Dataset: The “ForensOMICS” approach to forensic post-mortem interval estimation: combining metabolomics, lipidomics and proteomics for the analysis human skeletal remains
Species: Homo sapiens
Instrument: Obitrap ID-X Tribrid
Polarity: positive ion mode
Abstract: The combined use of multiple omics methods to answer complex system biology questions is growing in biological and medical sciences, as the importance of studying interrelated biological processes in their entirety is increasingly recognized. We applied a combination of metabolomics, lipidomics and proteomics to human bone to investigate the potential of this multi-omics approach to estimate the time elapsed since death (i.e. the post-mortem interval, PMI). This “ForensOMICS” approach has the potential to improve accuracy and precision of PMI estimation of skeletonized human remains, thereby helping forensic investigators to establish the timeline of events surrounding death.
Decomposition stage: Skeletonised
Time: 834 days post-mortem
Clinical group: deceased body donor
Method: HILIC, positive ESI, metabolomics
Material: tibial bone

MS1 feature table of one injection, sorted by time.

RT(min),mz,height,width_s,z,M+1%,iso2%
2.57,226.1066,9.5e4,3,-,-,-
2.57,333.1545,9.3e4,10,-,-,-
2.57,354.2018,8.6e4,4,-,-,-
2.57,180.1013,8.4e4,6,-,-,-
2.57,331.1964,7.9e4,2,-,-,-
2.57,182.0806,7.9e4,3,-,-,-
2.58,479.1983,3.8e5,3,-,-,-
2.58,211.1071,3.4e5,4,-,-,-
2.58,236.1274,2.6e5,3,-,-,-
2.58,590.2664,2.5e5,3,-,-,-
2.58,227.1383,2.5e5,6,-,-,-
2.58,485.2960,2.5e5,3,-,-,-
2.58,429.2700,2.4e5,3,-,-,-
2.58,146.9798,2.3e5,7,-,-,-
2.58,300.1545,2.3e5,3,-,-,-
2.58,197.0915,2.1e5,3,-,-,-
2.58,268.1284,2.1e5,5,-,-,-
2.58,342.2269,1.7e5,3,-,-,-
2.58,359.1919,1.3e5,4,-,-,-
2.58,364.1852,1.3e5,7,-,-,-
2.58,427.2543,1.2e5,3,-,-,-
2.58,426.2344,1.2e5,3,-,-,-
2.58,351.1649,1.0e5,5,-,-,-
2.58,229.1176,9.9e4,6,-,-,-
2.58,441.2700,9.5e4,3,-,-,-
2.58,328.1170,9.5e4,2,-,-,-
2.58,369.2129,9.3e4,6,-,-,-
2.58,382.2196,8.9e4,5,-,-,-
2.58,358.2071,8.4e4,7,-,-,-
2.58,244.1649,7.9e4,3,-,-,-
2.58,296.1599,7.5e4,4,-,-,-
2.58,344.1922,7.5e4,8,-,-,-
2.58,429.2335,7.5e4,2,-,-,-
2.58,452.2499,7.4e4,9,-,-,-
2.58,385.3785,3.9e5,7,1,24,-
2.58,576.2505,3.4e5,3,1,26,-
2.58,211.1435,3.1e5,4,-,-,-
2.58,256.1647,2.7e5,3,-,-,-
2.58,312.1909,2.5e5,3,-,-,-
2.58,254.1379,2.4e5,4,-,-,-
2.58,500.3071,2.0e5,3,-,-,-
2.58,355.1970,1.9e5,4,-,-,-
2.58,341.1812,1.6e5,6,-,-,-
2.58,385.2078,1.5e5,3,-,-,-
2.58,329.2175,1.2e5,3,-,-,-
2.58,324.1545,1.0e5,3,-,-,-
2.58,397.2442,1.0e5,3,-,-,-
2.58,342.2016,9.5e4,5,-,-,-
2.58,266.1470,9.4e4,11,-,-,-
2.58,167.1174,7.7e4,3,-,-,-
2.58,340.1861,7.5e4,3,-,-,-
2.59,172.0963,3.9e5,4,-,-,-
2.59,357.3469,3.8e5,3,-,-,-
2.59,252.1223,3.0e5,5,-,-,-
2.59,284.1596,2.7e5,8,-,-,-
2.59,239.1381,2.7e5,4,-,-,-
2.59,227.1020,2.6e5,4,-,-,-
2.59,244.1536,2.6e5,3,-,-,-
2.59,310.1253,2.0e5,4,-,-,-
2.59,278.1471,1.8e5,4,-,-,-
2.59,390.2846,1.7e5,4,-,-,-
2.59,241.1176,1.7e5,6,-,-,-
2.59,256.1284,1.6e5,6,-,-,-
2.59,199.1071,1.5e5,5,-,-,-
2.59,128.0702,1.5e5,5,-,-,-
2.59,244.1285,1.4e5,4,-,-,-
2.59,226.1431,1.4e5,5,-,-,-
2.59,327.1652,1.3e5,4,-,-,-
2.59,366.1629,1.3e5,5,-,-,-
2.59,362.2531,1.3e5,5,-,-,-
2.59,266.1108,1.2e5,3,-,-,-
2.59,245.1124,1.1e5,4,-,-,-
2.59,229.1540,1.1e5,6,-,-,-
2.59,152.0701,1.0e5,7,-,-,-
2.59,430.2640,9.8e4,5,-,-,-
2.59,212.1387,9.4e4,4,-,-,-
2.59,167.0810,8.9e4,11,-,-,-
2.59,518.3156,8.8e4,7,-,-,-
2.59,209.1278,8.2e4,3,-,-,-
2.59,362.1724,7.2e4,2,-,-,-
2.60,230.1493,1.2e5,4,-,-,-
2.60,248.1848,1.2e5,3,-,-,-
2.60,270.1805,1.2e5,4,-,-,-
2.60,523.2862,9.9e4,4,-,-,-
2.60,375.1637,9.6e4,3,-,-,-
2.60,242.1128,9.3e4,4,-,-,-
2.60,140.0701,8.1e4,4,-,-,-
2.61,243.1331,3.7e5,3,-,-,-
2.61,213.1227,2.0e5,5,-,-,-
2.61,272.2577,1.9e5,3,-,-,-
2.61,353.1812,1.7e5,4,-,-,-
2.61,312.1196,1.5e5,3,-,-,-
2.61,809.4959,1.3e5,8,-,-,-
2.61,825.5148,1.3e5,3,-,-,-
2.61,254.1015,1.3e5,2,-,-,-
2.61,238.1430,1.3e5,3,-,-,-
2.61,323.1695,1.2e5,5,-,-,-
2.61,318.2992,1.2e5,2,-,-,-
2.61,291.1583,1.2e5,3,-,-,-
2.61,363.1636,1.2e5,6,-,-,-
2.61,282.1055,9.9e4,4,-,-,-
2.62,569.3046,4.2e5,3,-,-,-
2.62,328.2322,3.7e5,2,-,-,-
2.62,233.0779,3.0e5,2,-,-,-
2.62,372.2589,2.9e5,2,-,-,-
2.62,525.2869,2.8e5,2,1,48,-
2.62,833.5262,2.8e5,3,2,91,-
2.62,793.4792,2.8e5,4,1,39,-
2.62,371.1921,2.5e5,3,-,-,-
2.62,594.1441,2.5e5,3,-,-,-
2.62,523.3348,2.5e5,3,-,-,-
2.62,315.2018,2.5e5,5,-,-,-
2.62,308.1209,2.4e5,6,-,-,-
2.62,111.0549,2.3e5,3,-,-,-
2.62,317.2579,2.3e5,2,-,-,-
2.62,298.1752,2.3e5,5,-,-,-
2.62,409.1830,2.2e5,3,-,-,-
2.62,141.0654,2.1e5,3,-,-,-
2.62,453.2089,2.1e5,3,-,-,-
2.62,401.2386,1.8e5,6,-,-,-
2.62,727.0227,1.6e5,2,-,-,-
2.62,863.5338,1.5e5,5,-,-,-
2.62,400.2548,1.5e5,2,-,-,-
2.62,139.0861,1.5e5,9,-,-,-
2.62,728.5865,1.4e5,9,-,-,-
2.62,749.0358,1.3e5,7,-,-,-
2.62,174.1119,1.2e5,4,-,-,-
2.62,155.0810,1.2e5,3,-,-,-
2.62,337.1843,1.2e5,5,-,-,-
2.62,107.0699,1.2e5,3,-,-,-
2.62,383.2282,1.1e5,7,-,-,-
2.62,272.1234,1.1e5,6,-,-,-
2.62,464.6329,1.0e5,3,-,-,-
2.62,173.0915,9.9e4,7,-,-,-
2.62,294.1053,9.8e4,3,-,-,-
2.62,541.2620,9.6e4,6,-,-,-
2.62,365.1808,9.5e4,3,-,-,-
2.62,650.3933,9.5e4,6,-,-,-
2.62,353.2174,9.1e4,4,-,-,-
2.62,613.3388,8.5e4,3,-,-,-
2.62,292.1626,8.1e4,3,-,-,-
2.62,381.2126,7.7e4,6,-,-,-
2.62,255.1332,7.7e4,5,-,-,-
2.62,423.2220,7.3e4,7,-,-,-
2.62,142.0858,7.2e4,14,-,-,-
2.63,924.5369,1.4e5,3,1,65,-
2.63,129.1018,1.3e5,4,-,-,-
2.63,166.0857,1.2e5,7,-,-,-
2.63,797.4963,1.0e5,13,-,-,-
2.64,173.4615,2.0e5,6,-,-,-
2.64,668.4194,1.3e5,2,-,-,-
2.64,621.7684,9.9e4,20,-,-,-
2.65,290.2681,2.6e5,3,-,-,-
2.65,370.7353,2.4e5,4,-,-,-
2.65,809.9937,1.3e5,7,2,59,-
2.65,115.0862,1.2e5,5,-,-,-
2.65,141.1018,8.4e4,3,-,-,-
2.65,153.1018,7.8e4,2,-,-,-
2.65,328.1494,7.2e4,10,-,-,-
2.66,379.2485,4.1e5,4,2,38,-
2.66,392.7483,3.3e5,4,2,45,-
2.66,146.0596,3.0e5,3,-,-,-
2.66,818.0058,2.9e5,5,2,88,-
2.66,408.1685,9.0e4,3,-,-,-
2.67,274.2732,2.3e5,3,-,-,-
2.67,414.7613,2.2e5,3,2,31,-
2.67,301.1861,1.3e5,3,-,-,-
2.68,872.5395,3.3e5,3,1,43,-
2.68,604.3521,2.9e5,3,1,41,-
2.68,560.3260,2.9e5,3,-,-,-
2.68,916.5655,2.6e5,3,1,53,-
2.68,316.1857,2.3e5,5,-,-,-
2.68,300.2161,2.0e5,4,-,-,-
2.68,516.3001,1.8e5,4,-,-,-
2.68,264.1950,1.6e5,3,-,-,-
2.68,424.2186,1.6e5,3,-,-,-
2.68,357.1761,1.4e5,4,-,-,-
2.68,436.7741,1.4e5,4,-,-,-
2.68,226.1179,1.1e5,6,-,-,-
2.68,318.2265,1.1e5,6,-,-,-
2.68,282.2056,8.6e4,3,-,-,-
2.68,231.0968,8.4e4,3,-,-,-
2.68,320.2212,8.4e4,2,-,-,-
2.68,964.7108,7.3e4,10,-,-,-
2.69,648.3782,2.8e5,4,1,33,-
2.69,242.1491,2.8e5,4,-,-,-
2.69,692.4040,2.2e5,5,1,34,-
2.69,494.8106,1.9e5,3,-,-,-
2.69,960.5915,1.9e5,5,1,48,-
2.69,265.1151,1.3e5,5,-,-,-
2.69,472.2741,1.2e5,3,-,-,-
2.69,338.1678,1.1e5,5,-,-,-
2.69,506.2570,1.1e5,2,-,-,-
2.69,471.7948,8.6e4,9,-,-,-
2.69,287.2069,7.9e4,2,-,-,-
2.69,191.0809,7.3e4,3,-,-,-
2.70,812.0005,1.7e5,6,-,-,-
2.70,736.4301,1.4e5,5,1,49,-
2.70,298.1387,1.4e5,8,-,-,-
2.70,159.0759,1.1e5,3,-,-,-
2.70,340.2087,9.8e4,5,-,-,-
2.70,568.7328,8.6e4,8,-,-,-
2.70,797.4727,8.5e4,4,-,-,-
2.70,498.2911,7.9e4,6,-,-,-
2.71,252.1312,2.1e5,6,-,-,-
2.71,802.4847,1.7e5,8,2,79,-
2.71,211.0682,1.5e5,3,-,-,-
2.71,182.1897,1.4e5,4,-,-,-
2.71,144.0650,1.3e5,5,-,-,-
2.71,189.0518,8.0e4,3,-,-,-
2.71,230.1491,7.3e4,6,-,-,-
2.72,189.0863,7.5e4,3,-,-,-
2.73,309.1547,1.2e5,5,-,-,-
2.74,288.1432,2.3e5,4,-,-,-
2.74,239.1382,1.8e5,4,-,-,-
2.74,256.1647,1.8e5,5,-,-,-
2.74,242.1127,1.5e5,10,-,-,-
2.74,821.0148,1.3e5,7,-,-,-
2.74,155.1538,1.3e5,3,-,-,-
2.74,443.2717,9.8e4,5,2,52,-
2.74,167.1173,9.5e4,5,-,-,-
2.74,198.1271,9.2e4,4,-,-,-
2.74,225.0860,9.0e4,5,-,-,-
2.74,465.2842,8.2e4,3,-,-,-
2.74,182.0918,8.1e4,3,-,-,-
2.74,597.7492,7.5e4,15,-,-,-
2.75,810.9976,3.3e5,8,2,111,-
2.75,212.1175,3.3e5,4,-,-,-
2.75,123.0548,2.5e5,3,-,-,-
2.75,286.1752,1.4e5,4,-,-,-
2.75,330.1650,1.3e5,4,-,-,-
2.75,270.1328,1.1e5,5,-,-,-
2.75,298.2002,9.0e4,5,-,-,-
2.75,803.4875,8.2e4,7,-,-,-
2.75,352.1472,8.1e4,4,-,-,-
2.75,203.1019,7.2e4,5,-,-,-
2.76,442.2287,7.8e4,5,-,-,-
2.77,250.1793,2.2e5,5,-,-,-
2.77,272.2575,1.3e5,3,-,-,-
2.77,170.9692,7.5e4,6,-,-,-
2.78,173.0914,4.0e5,3,-,-,-
2.78,803.9898,4.0e5,5,2,92,-
2.78,257.1487,3.8e5,5,-,-,-
2.78,279.1306,2.1e5,6,-,-,-
2.78,252.1585,2.0e5,3,-,-,-
2.78,800.0565,1.9e5,3,-,-,-
2.78,196.1074,1.6e5,3,-,-,-
2.78,185.0914,1.5e5,13,-,-,-
2.78,120.0803,1.4e5,3,-,-,-
2.78,602.4408,1.3e5,5,-,-,-
2.78,734.5194,1.3e5,5,-,-,-
2.78,398.2027,1.2e5,4,-,-,-
2.78,216.1335,1.1e5,8,-,-,-
2.78,902.1236,1.1e5,8,-,-,-
2.78,233.0912,1.1e5,3,-,-,-
2.78,553.7231,1.0e5,6,-,-,-
2.78,253.1902,1.0e5,9,-,-,-
2.78,483.8771,1.0e5,10,-,-,-
2.78,568.4765,9.5e4,9,-,-,-
2.78,420.1857,8.9e4,7,-,-,-
2.78,166.1220,8.8e4,3,-,-,-
2.78,167.1060,7.9e4,7,-,-,-
2.78,430.2638,7.5e4,8,-,-,-
2.78,800.5585,7.4e4,5,-,-,-
2.78,612.5023,7.3e4,8,-,-,-
2.78,199.1070,2.8e5,5,-,-,-
2.78,795.4774,1.6e5,5,-,-,-
2.78,449.6231,1.6e5,4,3,52,-
2.78,272.0997,1.2e5,4,-,-,-
2.79,427.3885,1.9e5,4,-,-,-
2.79,413.2387,1.5e5,7,-,-,-
2.79,324.1536,1.1e5,4,-,-,-
2.81,310.1749,7.8e4,3,-,-,-
2.81,180.1012,7.8e4,5,-,-,-
2.82,548.3917,3.0e5,2,-,-,-
2.82,505.8897,2.8e5,2,-,-,-
2.82,197.0914,2.5e5,5,-,-,-
2.82,509.2721,2.3e5,2,-,-,-
2.82,116.0701,2.3e5,7,-,-,-
2.82,242.1491,2.3e5,5,-,-,-
2.82,267.1307,2.2e5,6,-,-,-
2.82,173.4604,2.1e5,3,-,-,-
2.82,210.1230,2.1e5,6,-,-,-
2.82,553.2985,2.0e5,5,-,-,-
2.82,531.7871,2.0e5,2,-,-,-
2.82,796.9820,1.9e5,8,-,-,-
2.82,483.3752,1.9e5,7,-,-,-
2.82,531.2855,1.7e5,3,-,-,-
2.82,169.0966,1.7e5,5,-,-,-
2.82,473.2980,1.7e5,4,-,-,-
2.82,264.0945,1.6e5,5,-,-,-
2.82,264.1314,1.6e5,2,-,-,-
2.82,795.9783,1.5e5,7,2,69,-
2.82,487.9739,1.5e5,3,3,54,-
2.82,171.1122,1.4e5,6,-,-,-
2.82,624.4536,1.4e5,14,-,-,-
2.82,583.4080,1.3e5,3,-,-,-
2.82,122.0362,1.3e5,3,-,-,-
2.82,255.1330,1.2e5,10,-,-,-
2.82,175.1223,1.2e5,3,-,-,-
2.82,558.4153,1.2e5,5,-,-,-
2.82,821.5677,1.2e5,6,2,102,-
2.82,793.4792,1.1e5,7,-,-,-
2.82,406.2076,1.1e5,7,-,-,-
2.82,303.2017,1.1e5,11,-,-,-
2.82,416.2134,1.1e5,5,-,-,-
2.82,379.1585,1.1e5,3,-,-,-
2.82,286.1862,1.1e5,2,-,-,-
2.82,208.1074,1.0e5,3,-,-,-
2.82,127.0385,9.8e4,13,-,-,-
2.82,240.1335,9.6e4,8,-,-,-
2.82,302.1700,8.9e4,6,-,-,-
2.82,298.1850,8.8e4,8,-,-,-
2.82,536.4019,8.8e4,13,-,-,-
2.82,815.0732,8.7e4,5,-,-,-
2.82,554.0576,8.6e4,8,-,-,-
2.82,385.2554,8.5e4,2,-,-,-
2.82,486.2909,8.4e4,4,-,-,-
2.82,444.2801,8.4e4,6,-,-,-
2.82,427.2538,8.4e4,4,-,-,-
2.82,667.8946,7.9e4,4,-,-,-
2.82,844.0820,7.7e4,13,-,-,-
2.82,215.1383,7.7e4,5,-,-,-
2.82,251.1841,7.6e4,17,-,-,-
2.82,339.1655,7.3e4,7,-,-,-
2.82,228.1199,7.3e4,3,-,-,-
2.82,502.9841,7.3e4,5,-,-,-
2.82,412.2183,7.2e4,6,-,-,-
2.83,277.1151,1.1e5,4,-,-,-
2.83,458.6231,8.7e4,4,3,79,-
2.84,528.4044,8.9e4,5,-,-,-
2.84,636.4437,7.4e4,25,-,-,-
2.85,250.1155,2.7e5,5,-,-,-
2.85,282.1421,1.2e5,4,-,-,-
2.85,224.1000,1.1e5,6,-,-,-
2.85,254.1491,8.4e4,6,-,-,-
2.86,507.2437,1.4e5,4,-,-,-
2.86,575.3119,1.2e5,4,2,77,-
2.86,280.1261,1.0e5,4,-,-,-
2.86,172.1327,9.8e4,3,-,-,-
2.86,502.6491,8.8e4,4,-,-,-
2.86,138.0545,8.5e4,5,-,-,-
2.86,212.1387,7.2e4,4,-,-,-
2.87,323.1683,3.0e5,6,-,-,-
2.87,284.1598,2.8e5,6,-,-,-
2.87,204.1224,2.8e5,4,-,-,-
2.87,805.4949,2.4e5,5,2,61,-
2.87,198.1230,1.5e5,6,-,-,-
2.87,301.1861,1.2e5,5,-,-,-
2.87,597.3245,9.2e4,4,2,64,-
2.87,447.2228,8.1e4,5,-,-,-
2.87,619.3378,7.7e4,4,2,92,-
2.88,338.1678,2.1e5,4,-,-,-
2.88,316.1857,1.4e5,5,-,-,-
2.89,183.1121,1.2e5,17,-,-,-
2.91,184.1074,2.1e5,8,-,-,-
2.91,199.0706,1.9e5,4,-,-,-
2.91,114.0545,1.5e5,4,-,-,-
2.91,256.1170,1.4e5,4,-,-,-
2.91,142.0493,1.3e5,4,-,-,-
2.91,312.1541,1.3e5,6,-,-,-
2.91,276.1545,1.1e5,3,-,-,-
2.91,129.1381,9.8e4,3,-,-,-
2.91,203.1019,8.3e4,3,-,-,-
2.91,663.3643,8.2e4,4,-,-,-
2.92,130.0857,3.0e5,4,-,-,-
2.92,173.4584,2.3e5,2,-,-,-
2.92,538.6777,2.1e5,6,-,-,-
2.92,399.3575,1.7e5,3,-,-,-
2.92,110.0596,1.5e5,5,-,-,-
2.92,349.1835,1.4e5,5,-,-,-
2.92,798.9987,1.3e5,6,-,-,-
2.92,705.0100,1.2e5,2,-,-,-
2.92,142.0857,1.2e5,4,-,-,-
2.92,372.2235,1.1e5,3,-,-,-
2.92,311.1026,9.3e4,5,-,-,-
2.92,289.1207,9.2e4,3,-,-,-
2.92,139.1224,9.1e4,6,-,-,-
2.92,565.3592,8.1e4,14,-,-,-
2.92,508.4557,8.0e4,19,-,-,-
2.92,574.2854,7.9e4,4,-,-,-
2.93,131.1619,2.0e5,6,-,-,-
2.93,270.1326,7.2e4,3,-,-,-
2.94,907.5602,3.5e5,6,2,88,-
2.94,633.2715,3.1e5,4,1,37,-
2.94,350.1680,2.7e5,4,-,-,-
2.94,328.1857,2.2e5,5,-,-,-
2.94,626.3957,1.9e5,9,-,-,-
2.94,300.2888,1.5e5,3,-,-,-
2.94,930.0750,1.5e5,8,-,-,-
2.94,282.2781,1.1e5,3,-,-,-
2.94,393.2096,1.0e5,8,-,-,-
2.94,401.2139,9.1e4,4,-,-,-
2.94,310.1251,8.5e4,5,-,-,-
2.94,294.1423,7.2e4,6,-,-,-
2.95,254.1127,1.7e5,9,-,-,-
2.95,220.1172,1.1e5,5,-,-,-
2.95,351.1655,1.1e5,5,-,-,-
2.95,124.0389,7.9e4,7,-,-,-
2.96,156.0650,4.2e5,4,-,-,-
